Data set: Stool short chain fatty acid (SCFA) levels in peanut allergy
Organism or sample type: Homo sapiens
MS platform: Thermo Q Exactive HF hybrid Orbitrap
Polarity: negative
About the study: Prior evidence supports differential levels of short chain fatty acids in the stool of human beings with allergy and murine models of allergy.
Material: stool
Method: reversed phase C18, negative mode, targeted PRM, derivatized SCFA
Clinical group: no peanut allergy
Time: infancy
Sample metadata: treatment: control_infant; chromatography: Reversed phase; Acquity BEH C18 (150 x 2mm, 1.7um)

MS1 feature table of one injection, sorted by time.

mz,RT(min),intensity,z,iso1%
297.0010,5.75,2.1e4,-,-
196.3431,5.75,2.0e4,-,-
379.9225,5.75,1.6e4,-,-
231.0307,5.76,3.3e4,-,-
153.0630,5.76,3.1e4,-,-
433.1336,5.76,2.4e4,-,-
343.0069,5.76,2.4e4,-,-
174.9136,5.76,2.2e4,-,-
427.0958,5.76,1.8e4,-,-
396.8917,5.76,2.7e4,-,-
317.9516,5.76,2.5e4,-,-
428.1087,5.76,2.4e4,-,-
307.8564,5.76,2.1e4,-,-
288.9536,5.76,2.0e4,-,-
442.0337,5.77,3.1e4,-,-
279.0004,5.77,2.8e4,-,-
277.0024,5.77,2.3e4,-,-
188.2240,5.77,2.7e4,-,-
293.9823,5.77,2.7e4,-,-
471.9571,5.77,2.3e4,-,-
191.1078,5.77,2.3e4,-,-
154.9179,5.77,1.9e4,-,-
283.9136,5.77,1.8e4,-,-
181.0160,5.77,1.7e4,-,-
181.9374,5.77,1.3e4,-,-
273.9837,5.78,2.7e4,-,-
289.0241,5.78,2.6e4,-,-
297.9779,5.78,2.5e4,-,-
160.9753,5.78,2.4e4,-,-
263.0482,5.78,2.3e4,-,-
330.9482,5.78,1.8e4,-,-
396.9389,5.78,1.6e4,-,-
197.8122,5.78,1.3e4,-,-
442.8947,5.78,1.8e4,-,-
174.9150,5.79,2.6e4,-,-
388.8745,5.79,2.6e4,-,-
308.9166,5.79,2.3e4,-,-
270.0734,5.79,2.2e4,-,-
323.9384,5.79,1.2e4,-,-
275.9814,5.79,2.6e4,-,-
350.9242,5.79,2.2e4,-,-
264.9347,5.79,2.0e4,-,-
180.9288,5.79,1.5e4,-,-
325.9015,5.80,2.0e4,-,-
224.5321,5.80,1.3e4,-,-
332.0562,5.80,2.8e4,-,-
292.9093,5.81,1.6e4,-,-
277.8770,5.81,1.2e4,-,-
197.9398,5.81,2.4e4,-,-
232.9445,5.81,2.1e4,-,-
282.9500,5.81,1.3e4,-,-
235.8607,5.81,1.2e4,-,-
233.9467,5.82,2.4e4,-,-
169.0500,5.82,1.6e4,-,-
252.0627,5.82,1.4e4,-,-
316.9064,5.82,1.0e4,-,-
420.8418,5.82,2.9e4,-,-
332.9224,5.82,1.5e4,-,-
309.8704,5.82,1.4e4,-,-
286.9085,5.82,1.4e4,-,-
230.8869,5.82,1.4e4,-,-
184.8894,5.82,1.2e4,-,-
176.8167,5.83,2.6e4,-,-
182.9768,5.83,2.3e4,-,-
294.9432,5.83,1.5e4,-,-
248.8871,5.83,1.4e4,-,-
235.9904,5.83,1.4e4,-,-
224.9213,5.83,1.3e4,-,-
188.9071,5.83,1.2e4,-,-
228.9028,5.83,1.1e4,-,-
293.1260,5.83,1.0e4,-,-
278.0898,5.83,8.3e3,-,-
438.8745,5.83,8.0e3,-,-
277.0945,5.83,3.6e4,-,-
232.9350,5.83,3.5e4,-,-
241.8826,5.83,2.8e4,-,-
187.9415,5.83,1.4e4,-,-
356.8312,5.83,1.1e4,-,-
402.8992,5.83,1.1e4,-,-
390.8925,5.83,8.9e3,-,-
348.8597,5.83,7.3e3,-,-
327.9743,5.84,1.8e4,-,-
207.9184,5.84,1.3e4,-,-
211.0610,5.84,1.3e4,-,-
234.1581,5.84,1.0e4,-,-
275.9064,5.84,9.8e3,-,-
325.9067,5.84,9.0e3,-,-
297.9622,5.84,8.3e3,-,-
165.0550,5.84,2.6e4,-,-
337.8895,5.84,1.4e4,-,-
301.0309,5.84,9.9e3,-,-
230.8999,5.84,8.3e3,-,-
430.8617,5.84,8.2e3,-,-
234.9342,5.84,7.4e3,-,-
256.9373,5.84,6.2e3,-,-
166.9260,5.85,1.3e4,-,-
462.8794,5.85,1.1e4,-,-
324.8826,5.85,1.1e4,-,-
232.9980,5.85,1.0e4,-,-
180.9120,5.85,8.0e3,-,-
